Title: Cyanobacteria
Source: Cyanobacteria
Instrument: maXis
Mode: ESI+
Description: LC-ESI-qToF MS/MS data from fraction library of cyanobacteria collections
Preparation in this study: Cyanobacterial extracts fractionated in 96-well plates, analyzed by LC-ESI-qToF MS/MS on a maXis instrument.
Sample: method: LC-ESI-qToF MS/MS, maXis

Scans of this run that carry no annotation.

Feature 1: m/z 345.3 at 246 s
# mass/charge  Int.
345.2  100
343.2  7
275.1  6
286.0  6
177.1  6
181.0  6
207.1  6
200.1  5
214.1  5
248.6  5
105.0  5
178.9  5
327.1  5
265.1  5

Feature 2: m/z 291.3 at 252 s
# mass/charge  Int.
291.2  100
160.1  21
291.2  17
264.2  10
256.1  9
189.1  9
224.0  9
216.0  8
191.1  8
234.1  8
267.1  8
142.1  8
145.1  8
145.5  8

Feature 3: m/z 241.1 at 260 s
# mass/charge  Int.
163.0  100
181.0  25
241.2  17
199.0  9
161.0  8
219.6  7
154.1  7
137.1  7
241.0  7
170.6  7
180.1  6
65.9  6
197.1  6
95.0  6

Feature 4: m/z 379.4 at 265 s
# mass/charge  Int.
379.2  100
377.2  14
340.2  5
337.2  5
136.4  5
357.2  5
169.1  5
285.2  5
257.0  4
187.1  4
203.1  4
282.9  4
341.0  4
142.3  4

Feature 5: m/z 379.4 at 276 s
# mass/charge  Int.
379.2  100
377.2  33
257.2  9
235.1  7
240.0  7
285.7  7
152.9  6
167.1  6
317.2  6
309.4  6
159.1  6
207.1  6
295.2  6
302.1  6

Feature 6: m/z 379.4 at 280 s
# mass/charge  Int.
379.2  100
377.2  66
379.3  6
379.2  6
173.1  5
117.1  5
221.2  5
280.1  5
189.1  5
234.1  4
206.0  4
307.1  4
233.1  4
249.1  4

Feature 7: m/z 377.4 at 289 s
# mass/charge  Int.
377.2  100
375.2  80
93.1  5
307.2  4
291.2  4
291.0  4
313.2  4
190.6  4
297.2  3
261.1  3
298.9  3
314.2  3
136.9  3
293.9  3

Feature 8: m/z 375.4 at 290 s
# mass/charge  Int.
375.2  100
373.2  5
373.3  3
375.2  2
120.0  2
316.0  2
239.1  2
260.6  2
298.0  2
313.1  2
320.7  2
156.1  2
369.6  2
149.0  2

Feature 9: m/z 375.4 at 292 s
# mass/charge  Int.
375.2  100
373.2  4
373.2  4
201.1  4
342.2  4
181.1  3
369.2  3
126.1  3
225.1  3
307.7  3
291.1  3
249.1  3
302.0  3
314.1  3

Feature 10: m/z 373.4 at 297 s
# mass/charge  Int.
250.9  100
297.2  91
236.9  89
371.2  89
166.1  86
197.0  83
97.0  80
305.9  80
136.1  75
289.2  75
152.1  71
290.1  71
331.1  71
251.2  69

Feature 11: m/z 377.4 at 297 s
# mass/charge  Int.
377.2  100
375.2  28
151.1  3
211.6  2
370.8  2
191.1  2
313.2  2
359.2  2
377.3  2
62.0  2
201.1  2
126.0  2
217.2  2
62.1  2

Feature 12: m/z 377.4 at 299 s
# mass/charge  Int.
377.2  100
375.2  31
137.1  3
363.7  2
187.1  2
367.2  2
297.1  2
335.2  2
377.4  2
180.6  2
209.1  2
304.1  2
225.1  2
295.2  2
